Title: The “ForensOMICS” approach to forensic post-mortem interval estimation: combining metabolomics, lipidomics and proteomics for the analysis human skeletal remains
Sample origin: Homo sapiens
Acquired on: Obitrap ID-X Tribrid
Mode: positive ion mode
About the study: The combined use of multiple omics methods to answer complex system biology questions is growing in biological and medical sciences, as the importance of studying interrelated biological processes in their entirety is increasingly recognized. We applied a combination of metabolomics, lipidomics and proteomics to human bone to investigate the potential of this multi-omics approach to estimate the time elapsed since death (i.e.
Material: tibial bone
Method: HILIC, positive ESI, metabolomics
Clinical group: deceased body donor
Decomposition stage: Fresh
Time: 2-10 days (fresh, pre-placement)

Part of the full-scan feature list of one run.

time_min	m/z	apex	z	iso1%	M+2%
5.91	583.408	9.1e4	-	-	-
5.91	120.055	9.0e4	-	-	-
5.91	539.281	8.9e4	-	-	-
5.91	371.227	8.1e4	-	-	-
5.91	117.138	8.1e4	-	-	-
5.91	357.176	7.9e4	-	-	-
5.91	452.321	7.8e4	-	-	-
5.91	452.394	7.8e4	-	-	-
5.91	534.386	7.6e4	-	-	-
5.91	496.420	7.5e4	-	-	-
5.91	102.127	7.5e4	-	-	-
5.91	468.388	7.4e4	-	-	-
5.91	524.451	7.4e4	-	-	-
5.91	424.363	7.4e4	-	-	-
5.91	572.932	7.2e4	-	-	-
5.91	680.477	7.1e4	-	-	-
5.91	332.330	7.0e4	-	-	-
5.91	773.616	6.9e4	-	-	-
5.91	906.697	6.9e4	-	-	-
5.91	394.352	6.7e4	-	-	-
5.91	498.266	6.2e4	-	-	-
5.91	833.637	6.2e4	-	-	-
5.91	423.776	6.0e4	-	-	-
5.91	392.748	6.0e4	-	-	-
5.91	713.008	5.8e4	-	-	-
5.91	358.208	5.8e4	-	-	-
5.91	556.440	5.8e4	-	-	-
5.91	945.649	5.8e4	1	59	-
5.91	540.446	5.6e4	-	-	-
5.91	688.484	5.5e4	-	-	-
5.91	309.226	5.3e4	-	-	-
5.91	837.090	5.1e4	-	-	-
5.91	272.207	5.0e4	-	-	-
5.91	103.086	5.0e4	-	-	-
5.91	536.334	4.9e4	-	-	-
5.91	614.482	4.8e4	-	-	-
5.91	641.537	4.8e4	-	-	-
5.91	967.663	4.8e4	2	149	-
5.91	760.461	4.8e4	-	-	-
5.92	682.496	3.4e5	-	-	-
5.92	792.561	2.3e5	-	-	-
5.92	166.072	1.9e5	-	-	-
5.92	173.459	1.8e5	-	-	-
5.92	369.177	1.6e5	-	-	-
5.92	879.610	1.5e5	-	-	-
5.92	721.505	1.5e5	1	35	-
5.92	401.261	1.4e5	-	-	-
5.92	553.724	1.3e5	-	-	-
5.92	902.125	1.2e5	-	-	-
5.92	920.685	1.1e5	1	68	-
5.92	596.508	1.1e5	1	34	-
5.92	800.559	1.1e5	-	-	-
5.92	568.733	9.1e4	3	57	-
5.92	637.113	9.0e4	-	-	-
5.92	636.444	8.7e4	-	-	-
5.92	508.456	8.2e4	-	-	-
5.92	612.759	7.9e4	-	-	-
5.92	524.708	7.6e4	-	-	-
5.92	506.391	6.7e4	-	-	-
5.92	708.510	6.4e4	1	63	-
5.92	362.088	5.1e4	-	-	-
5.92	466.409	4.8e4	-	-	-
5.95	627.100	5.7e4	-	-	-
5.96	408.185	2.1e5	1	19	-
5.96	156.101	9.1e4	-	-	-
5.96	451.179	6.4e4	-	-	-
5.96	666.129	6.2e4	-	-	-
5.97	364.150	8.0e4	-	-	-
5.98	201.134	5.4e4	-	-	-
5.99	176.102	1.1e5	-	-	-
5.99	461.211	8.3e4	-	-	-
5.99	325.037	7.0e4	-	-	-
5.99	174.013	6.7e4	-	-	-
5.99	194.128	5.4e4	-	-	-
6.00	231.144	1.1e5	-	-	-
6.00	439.229	9.7e4	-	-	-
6.00	292.126	7.0e4	-	-	-
6.00	612.425	6.0e4	-	-	-
6.03	131.100	1.6e5	-	-	-
6.03	554.058	9.5e4	-	-	-
6.03	286.139	9.3e4	-	-	-
6.03	270.144	7.6e4	-	-	-
6.05	294.105	9.5e4	-	-	-
6.05	286.186	5.5e4	-	-	-
6.06	272.123	1.6e5	-	-	-
6.06	539.048	1.1e5	-	-	-
6.06	524.373	9.1e4	-	-	-
6.06	744.582	8.8e4	-	-	-
6.06	923.636	8.4e4	1	59	-
6.06	349.183	6.6e4	-	-	-
6.06	437.235	5.8e4	-	-	-
6.06	642.110	4.9e4	-	-	-
6.07	173.461	1.5e5	-	-	-
6.07	209.095	1.0e5	-	-	-
6.07	822.572	8.2e4	-	-	-
6.07	197.091	7.9e4	-	-	-
6.07	598.084	7.2e4	-	-	-
6.07	524.282	6.0e4	-	-	-
6.07	866.597	6.0e4	-	-	-
6.08	231.170	6.6e4	-	-	-
